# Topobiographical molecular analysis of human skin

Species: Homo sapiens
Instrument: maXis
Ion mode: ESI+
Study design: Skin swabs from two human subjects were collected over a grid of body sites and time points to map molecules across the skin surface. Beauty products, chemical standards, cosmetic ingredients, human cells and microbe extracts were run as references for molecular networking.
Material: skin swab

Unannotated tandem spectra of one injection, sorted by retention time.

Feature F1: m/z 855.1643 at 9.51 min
**Very strong, above 70% of base peak** 283.2622; 855.1762
**Strong, 30-70%** 852.7101
**Medium, 10-30%** 115.1109; 117.0900; 173.1516; 175.1394; 233.1727; 284.2635; 284.3096; 323.2975; 365.1297; 851.6164; 851.6951; 852.5849; 852.6376; 853.5612; 853.6109
**Weak, below 10%** 116.1119; 174.1416; 247.1371; 251.1287; 264.1703; 281.2453; 314.2083; 336.1425; 456.2125; 518.8491; 541.4432; 651.3919; 737.5580; 771.4471; 852.2646; 853.1569

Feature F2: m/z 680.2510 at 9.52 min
**Very strong, above 70% of base peak** 365.1360
**Strong, 30-70%** 337.1046
**Medium, 10-30%** 366.1395
**Weak, below 10%** 173.1596; 338.1089; 339.1115; 367.1423; 678.5055

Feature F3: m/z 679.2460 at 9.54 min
**Very strong, above 70% of base peak** 365.1358
**Strong, 30-70%** 337.1044
**Medium, 10-30%** 366.1377
**Weak, below 10%** 338.1068; 339.1127; 367.1385; 677.5076

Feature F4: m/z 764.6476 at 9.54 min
**Very strong, above 70% of base peak** 764.6570
**Strong, 30-70%** 283.2637
**Medium, 10-30%** 173.1539; 241.1976; 270.2281; 270.7316; 284.2645; 307.2632; 309.2851; 365.1392; 371.2873; 463.3277; 727.5955; 762.6564
**Weak, below 10%** 109.1003; 115.1126; 121.1026; 125.0906; 133.0997; 141.1116; 153.0836; 167.1069; 169.1201; 231.1940; 269.2061; 279.9686; 298.7424; 305.2202; 308.2617; 323.3166; 327.7561; 388.0369; 405.3200; 718.5312; 762.5598; 762.8958

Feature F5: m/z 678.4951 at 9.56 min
**Very strong, above 70% of base peak** 365.1351
**Strong, 30-70%** 337.1034
**Medium, 10-30%** 366.1375
**Weak, below 10%** 173.1526; 243.0961; 338.1070; 339.1044; 367.1401; 676.6106; 678.4929

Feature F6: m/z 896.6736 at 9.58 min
**Very strong, above 70% of base peak** 896.6815
**Strong, 30-70%** 173.1524
**Medium, 10-30%** 115.1086; 117.0891; 175.1316; 233.1761; 283.2547; 586.4667; 894.7380
**Weak, below 10%** 109.0981; 165.0878; 174.1520; 186.1234; 194.1277; 221.1547; 240.2135; 256.2077; 281.1673; 284.2704; 307.2621; 313.1872; 315.2806; 365.1436; 371.2373; 431.4074; 451.3802; 480.4073; 527.3721; 588.0421; 620.4308; 658.5000; 813.4752; 815.5689; 892.7419; 893.7282; 894.6112

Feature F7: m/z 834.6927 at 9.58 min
**Very strong, above 70% of base peak** 309.2777; 834.6965
**Strong, 30-70%** 310.2839
**Medium, 10-30%** 173.1513; 233.1726; 307.2633; 366.1438; 830.6077; 831.1110; 831.6097; 832.6276; 832.6671; 833.1152
**Weak, below 10%** 121.1005; 127.1469; 135.0033; 184.2108; 209.1153; 271.1732; 311.2879; 315.1959; 323.2271; 334.9081; 335.2995; 336.3213; 338.1086; 365.1345; 447.2965; 496.8475; 526.3256; 578.9224; 596.3298; 613.4433; 831.5418; 832.1205

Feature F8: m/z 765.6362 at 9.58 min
**Very strong, above 70% of base peak** 283.2625
**Medium, 10-30%** 117.0910; 135.1188; 173.1524; 269.7200; 284.2685; 307.2579; 323.2974; 337.1040; 347.2767; 365.1281; 381.3512; 463.3660; 487.3137; 495.4369; 750.6335; 763.5366; 763.5973
**Weak, below 10%** 105.0272; 109.0960; 115.0711; 115.1095; 116.1121; 138.1352; 151.1146; 175.1343; 185.1299; 204.1911; 267.2393; 283.3417; 308.2593; 313.7293; 322.2377; 467.2987; 699.0109; 761.5616

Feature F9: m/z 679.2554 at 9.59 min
**Very strong, above 70% of base peak** 365.1352
**Strong, 30-70%** 337.1035
**Medium, 10-30%** 338.1063; 366.1377
**Weak, below 10%** 283.2618; 339.1108; 367.1380

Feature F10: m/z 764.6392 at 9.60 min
**Very strong, above 70% of base peak** 283.2622
**Medium, 10-30%** 117.0922; 175.1303; 231.1923; 233.1771; 235.1957; 255.1586; 269.7189; 284.2620; 285.2725; 299.2348; 307.2622; 324.2894; 365.1334; 487.3231; 703.4804; 747.5638; 747.5977; 762.6371
**Weak, below 10%** 95.0849; 115.1094; 173.1512; 262.1995; 290.2368; 292.3032; 298.7387; 301.1938; 323.2950; 337.0994; 339.7388; 376.3995; 439.9349; 447.3300; 484.3720; 619.3860; 755.2211

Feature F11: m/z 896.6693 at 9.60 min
**Very strong, above 70% of base peak** 896.6775
**Strong, 30-70%** 117.0910
**Medium, 10-30%** 173.1574; 231.1972; 233.1706; 283.2566; 289.2380; 307.1577; 324.2535; 543.3802; 713.6094; 893.1602; 894.6469
**Weak, below 10%** 101.0577; 118.0805; 133.0836; 146.1051; 157.1043; 232.1981; 234.1754; 271.8742; 290.2233; 298.7387; 323.2682; 365.1298; 405.9162; 406.3369; 505.3492; 585.4493; 687.4891; 757.6052; 772.6678; 838.4261; 854.0182; 854.3436; 889.1512

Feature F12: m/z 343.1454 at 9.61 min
**Very strong, above 70% of base peak** 163.0740
**Medium, 10-30%** 105.0338; 164.0781
**Weak, below 10%** 97.0607; 98.9778; 104.1243; 106.0349; 107.9664; 109.0647; 127.1152; 143.9620; 153.0660; 209.1811; 223.1333; 261.1089; 291.1819; 291.2050; 296.1529; 301.1400; 307.1781; 309.1734; 309.2030; 311.2157; 323.2264; 323.3158; 327.2016; 340.3982; 341.2130; 341.2642

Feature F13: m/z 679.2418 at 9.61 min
**Very strong, above 70% of base peak** 365.1344
**Strong, 30-70%** 337.1033
**Medium, 10-30%** 338.1048; 366.1376
**Weak, below 10%** 243.0964; 309.2743; 367.1426; 677.4822

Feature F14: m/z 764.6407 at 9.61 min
**Very strong, above 70% of base peak** 283.2604
**Medium, 10-30%** 233.1725; 284.2645; 309.2742; 323.2913; 762.5856; 762.6477
**Weak, below 10%** 113.1320; 117.0886; 119.0892; 123.1257; 145.1068; 173.1536; 175.1370; 177.0890; 211.1467; 231.1944; 246.9024; 270.2274; 307.2590; 319.2568; 329.2177; 337.1118; 338.2046; 340.2698; 371.2404; 386.2951; 425.3781; 460.2547; 577.9219; 636.6785; 728.6077; 747.6104; 761.5733; 761.5943; 762.1912

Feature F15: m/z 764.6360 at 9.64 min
**Very strong, above 70% of base peak** 283.2608
**Medium, 10-30%** 115.1080; 175.1335; 214.1500; 241.1936; 269.7207; 275.1812; 284.2659; 307.2608; 323.2922; 365.1282; 546.4075; 748.5995; 761.0239; 762.6314
**Weak, below 10%** 95.0827; 117.0920; 123.1160; 125.0968; 133.0809; 147.1181; 174.1508; 189.1566; 217.0634; 287.0845; 308.2449; 308.3252; 367.9949; 422.0791; 423.3667; 540.4381; 598.3735; 666.4191; 755.5742; 761.6011; 762.5441

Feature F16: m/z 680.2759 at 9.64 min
**Very strong, above 70% of base peak** 365.1338
**Strong, 30-70%** 337.1026
**Medium, 10-30%** 338.1054; 366.1380
**Weak, below 10%** 243.0966; 339.1086; 367.1429; 678.4928

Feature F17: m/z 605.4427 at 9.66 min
**Very strong, above 70% of base peak** 365.1339
**Medium, 10-30%** 173.1458; 175.1319; 261.1084; 262.2526; 263.1221; 265.1386; 267.1555; 291.1569; 337.0992; 366.1365; 367.1378; 580.5491; 590.5461; 598.4597; 602.0892; 602.4671; 602.9717; 603.5477; 603.7863; 605.4515
**Weak, below 10%** 187.1335; 233.1742; 255.2291; 285.8803; 327.7675; 447.2935; 493.8511; 586.4369; 598.1176; 598.7892; 599.7864; 600.4371; 603.4595

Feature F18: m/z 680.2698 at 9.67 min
**Very strong, above 70% of base peak** 365.1360
**Strong, 30-70%** 337.1043
**Medium, 10-30%** 338.1057; 366.1384
**Weak, below 10%** 243.1012; 339.1086; 367.1381

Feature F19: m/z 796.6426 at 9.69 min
**Very strong, above 70% of base peak** 796.6377
**Strong, 30-70%** 227.2009
**Medium, 10-30%** 173.1551; 175.1324; 323.2893; 794.6027
**Weak, below 10%** 111.0797; 115.0710; 133.0858; 202.0600; 216.1626; 239.1206; 261.2184; 265.2439; 310.2804; 324.3013; 461.3007; 481.3136; 511.2864; 727.5969; 748.4989; 751.0358; 761.5827; 769.8183; 784.9344; 791.4258; 792.6051; 792.6855; 793.6657; 794.0063; 794.9141; 795.0841

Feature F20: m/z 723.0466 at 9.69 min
**Very strong, above 70% of base peak** 723.0522
**Strong, 30-70%** 115.1108; 283.2617; 381.1087; 720.6406; 721.3190
**Medium, 10-30%** 105.0760; 109.1021; 173.1529; 175.1320; 233.1735; 284.2690; 308.2645; 337.1074; 365.1338; 382.1157; 407.2950; 556.2069; 716.5126; 719.0204; 719.6183; 719.8764; 719.9803; 720.5447; 720.9912; 721.3840; 721.4620; 721.5322
**Weak, below 10%** 214.1591; 231.1941; 234.1782; 347.2034; 714.0278

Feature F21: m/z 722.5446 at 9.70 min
**Very strong, above 70% of base peak** 722.5510
**Strong, 30-70%** 283.2623; 720.6289
**Medium, 10-30%** 115.1133; 173.1490; 284.2651; 307.2625; 381.1086; 382.1139; 714.0256; 720.5202
**Weak, below 10%** 231.2000; 233.1719; 309.2338; 337.1029; 379.1403; 383.1034; 388.7724; 392.2512; 446.2953; 619.4343; 714.5468; 719.5734; 719.6136; 719.8744; 720.2569

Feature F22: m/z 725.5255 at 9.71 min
**Very strong, above 70% of base peak** 722.5513; 723.0507
**Strong, 30-70%** 381.1063; 725.5316
**Medium, 10-30%** 173.1501; 231.1968; 251.0431; 337.1013; 348.2856; 365.1352; 383.1140; 714.0375; 716.5098; 722.0341; 722.3186; 722.6376; 722.8737; 723.3419; 723.5660
**Weak, below 10%** 115.1106; 117.0858; 135.0014; 244.1702; 280.2672; 295.0145; 297.2555; 361.9448; 372.2446; 384.1191; 429.2947; 540.4293; 659.4732; 715.0440; 721.5758; 722.4570; 723.6326

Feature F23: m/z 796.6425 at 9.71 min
**Very strong, above 70% of base peak** 227.1988; 796.6331
**Medium, 10-30%** 117.0912; 173.1553; 323.2916; 337.1029; 365.1374; 793.5944; 793.6926; 794.5530; 794.6492
**Weak, below 10%** 117.0585; 135.0007; 169.0447; 175.1315; 200.0976; 237.1812; 241.2339; 269.2477; 301.2139; 309.2758; 324.2975; 450.8978; 464.7225; 521.1011; 719.2595; 752.9103; 778.0473; 793.8485

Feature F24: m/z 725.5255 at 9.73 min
**Very strong, above 70% of base peak** 722.5505; 723.0524; 725.5274
**Strong, 30-70%** 723.5504
**Medium, 10-30%** 115.1097; 117.0896; 173.1545; 337.1039; 381.1076; 714.0312; 722.3268
**Weak, below 10%** 109.0626; 133.0833; 231.1962; 233.1759; 284.2668; 289.2360; 323.2943; 328.7398; 365.1324; 371.2392; 414.8080; 429.2762; 487.3204; 587.8336; 637.2704; 679.4561; 685.4413; 715.0320; 716.5148; 718.0009; 721.5433; 721.6286; 722.2038

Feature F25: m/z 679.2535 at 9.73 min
**Very strong, above 70% of base peak** 365.1349
**Strong, 30-70%** 337.1026
**Medium, 10-30%** 338.1060; 366.1369
**Weak, below 10%** 270.2208; 281.2534; 283.2622; 284.2679; 307.7428; 309.2729; 335.1766; 339.1090; 367.1398; 368.1380; 435.3258; 663.4178; 663.4630; 676.5958

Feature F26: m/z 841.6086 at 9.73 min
**Very strong, above 70% of base peak** 838.6323; 839.6401; 841.6161
**Strong, 30-70%** 173.1502; 839.1332
**Medium, 10-30%** 115.1115; 117.0894; 227.2001; 233.1735; 295.2591; 365.1239; 837.6276; 838.1096; 839.2335
**Weak, below 10%** 228.2020; 231.1394; 250.1399; 275.0496; 277.9091; 290.2431; 295.0829; 296.2520; 352.9987; 391.1752; 545.3257; 579.5097; 629.4850; 807.8184; 837.5856; 839.9739

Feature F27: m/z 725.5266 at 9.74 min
**Very strong, above 70% of base peak** 722.5511; 723.0538
**Strong, 30-70%** 723.5536; 725.5331
**Medium, 10-30%** 173.1542; 381.1066
**Weak, below 10%** 115.1103; 117.0904; 118.0977; 231.1949; 232.1928; 233.1742; 270.9799; 311.2125; 337.1028; 356.7745; 365.1374; 371.2332; 382.1118; 409.3038; 656.9902; 679.4583; 715.0524; 715.5388; 716.5175; 716.9590; 717.5178; 721.5690; 721.6268; 722.2043; 723.3340; 723.8427

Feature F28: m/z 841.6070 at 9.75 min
**Very strong, above 70% of base peak** 838.6366; 839.1366; 841.6134
**Strong, 30-70%** 839.6397
**Medium, 10-30%** 115.1112; 173.1515; 175.1365; 227.1963; 269.2416; 270.2179
**Weak, below 10%** 97.1019; 174.1541; 177.1002; 185.1346; 231.1921; 242.8427; 243.1743; 259.9219; 291.2170; 298.7439; 349.2589; 365.1330; 377.1906; 498.0178; 508.7319; 586.3796; 692.9734; 735.9764; 837.9597; 838.1470; 839.3014

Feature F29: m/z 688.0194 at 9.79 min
**Very strong, above 70% of base peak** 309.2773
**Strong, 30-70%** 686.5089
**Medium, 10-30%** 111.1175; 133.0849; 269.2550; 307.2593; 310.2810; 401.2315; 603.4977; 684.5484; 685.4946; 685.6870; 686.3848; 688.0229
**Weak, below 10%** 121.1030; 173.1304; 177.1586; 255.2322; 273.0229; 284.2728; 295.2611; 312.3363; 327.1636; 343.9736; 345.2358; 353.3208; 370.2458; 378.1954; 410.4110; 422.2357; 522.3785; 554.8486; 585.9083; 600.9655; 684.1937; 685.6010

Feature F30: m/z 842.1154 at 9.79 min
**Very strong, above 70% of base peak** 838.6349; 839.1373
**Strong, 30-70%** 839.6421; 840.1349; 842.1116
**Medium, 10-30%** 115.1106; 116.1185; 173.1530; 227.1993; 231.1941; 289.2421; 365.1383; 369.2634; 429.2874; 838.1105; 839.2845; 839.5662; 840.2417
**Weak, below 10%** 97.0648; 103.0380; 117.0889; 118.0922; 175.1084; 261.7105; 272.1924; 298.7422; 299.2476; 327.8112; 335.2574; 385.7724; 405.3257; 468.8128; 475.4265; 708.8855; 833.5806; 839.8587

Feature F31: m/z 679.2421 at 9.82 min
**Very strong, above 70% of base peak** 365.1344
**Strong, 30-70%** 337.1028
**Medium, 10-30%** 338.1053; 366.1379
**Weak, below 10%** 105.0333; 115.1137; 135.0045; 161.1242; 163.0809; 173.1564; 175.1294; 185.1335; 231.1912; 261.1060; 280.1812; 283.2581; 284.2525; 298.7386; 304.2273; 309.2798; 311.1848; 324.2929; 339.1053; 342.9012; 363.1492; 367.1429; 368.1496; 415.8215; 424.6573; 459.8972; 474.7328; 543.3089; 641.4590; 676.6017; 676.8752; 677.6228

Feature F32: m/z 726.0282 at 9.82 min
**Very strong, above 70% of base peak** 722.5495; 723.0515; 723.5510
**Strong, 30-70%** 724.0536; 726.0303
**Medium, 10-30%** 115.1108; 117.0900; 173.1524; 174.1562; 337.0995; 365.1318; 381.1077; 714.0281; 714.5363
**Weak, below 10%** 116.1120; 231.1935; 243.1775; 270.2147; 283.2666; 291.2150; 315.0027; 357.3015; 369.2605; 382.1077; 383.1104; 498.0267; 716.5043; 717.0058; 717.5151; 723.3334; 723.8254

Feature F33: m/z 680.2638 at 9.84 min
**Very strong, above 70% of base peak** 365.1346
**Strong, 30-70%** 337.1036
**Medium, 10-30%** 366.1375
**Weak, below 10%** 122.1066; 132.9826; 145.0663; 156.1835; 185.1373; 190.0824; 218.9220; 243.0943; 252.8707; 261.1116; 270.9799; 337.2952; 338.1075; 339.1078; 365.7718; 367.1374

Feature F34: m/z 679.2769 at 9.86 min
**Very strong, above 70% of base peak** 365.1351
**Strong, 30-70%** 337.1035
**Medium, 10-30%** 366.1386
**Weak, below 10%** 243.0992; 270.9720; 338.1083; 339.1061; 365.2408; 367.1437

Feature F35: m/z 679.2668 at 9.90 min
**Very strong, above 70% of base peak** 365.1352
**Strong, 30-70%** 337.1039
**Medium, 10-30%** 338.1073; 366.1386
**Weak, below 10%** 135.0034; 158.9664; 232.1991; 243.0927; 244.1056; 256.1792; 283.2662; 295.1554; 300.2390; 308.9236; 309.6963; 310.2844; 336.2120; 339.1057; 340.8613; 349.2630; 363.0397; 365.7304; 367.1424; 368.1408; 376.9786; 425.3709; 452.8346; 551.3934; 610.8168; 621.1146; 623.5001; 645.6458; 676.4466; 676.6483

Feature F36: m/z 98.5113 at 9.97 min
**Very strong, above 70% of base peak** 90.0055
